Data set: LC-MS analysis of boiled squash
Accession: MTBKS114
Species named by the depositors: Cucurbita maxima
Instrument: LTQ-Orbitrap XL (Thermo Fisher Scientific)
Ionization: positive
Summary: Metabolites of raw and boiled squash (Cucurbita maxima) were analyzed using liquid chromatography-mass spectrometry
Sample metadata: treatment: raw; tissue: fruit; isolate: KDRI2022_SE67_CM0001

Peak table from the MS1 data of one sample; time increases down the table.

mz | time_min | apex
235.169 | 46.26 | 9.1e4
146.980 | 46.41 | 6.9e5
235.175 | 46.52 | 2.6e5
235.186 | 46.54 | 3.0e5
1158.345 | 46.54 | 7.8e4
541.334 | 46.57 | 9.0e4
527.204 | 46.62 | 1.3e5
1158.010 | 46.64 | 8.2e4
235.174 | 46.93 | 2.4e5
146.980 | 47.08 | 7.2e5
235.185 | 47.24 | 2.9e5
235.175 | 47.24 | 2.8e5
657.412 | 47.34 | 2.4e5
583.414 | 47.36 | 2.7e5
618.428 | 47.36 | 1.6e5
601.425 | 47.36 | 1.4e5
394.329 | 47.36 | 9.6e4
235.175 | 47.47 | 2.6e5
235.194 | 47.57 | 8.0e4
1123.644 | 47.57 | 7.4e4
235.186 | 47.62 | 1.9e5
279.159 | 47.65 | 1.1e5
297.242 | 47.82 | 8.0e4
321.166 | 47.88 | 7.9e4
320.256 | 48.08 | 1.8e5
283.263 | 48.13 | 2.3e5
523.359 | 48.16 | 1.1e5
235.176 | 48.23 | 2.4e5
235.169 | 48.26 | 9.0e4
601.425 | 48.28 | 1.1e5
583.414 | 48.28 | 9.7e4
522.355 | 48.34 | 4.1e5
676.491 | 48.34 | 1.6e5
544.337 | 48.34 | 7.8e4
235.185 | 48.46 | 3.7e5
226.951 | 48.49 | 9.4e4
235.175 | 48.57 | 2.6e5
235.188 | 48.59 | 1.3e5
1073.225 | 48.64 | 1.4e5
226.159 | 48.67 | 2.4e5
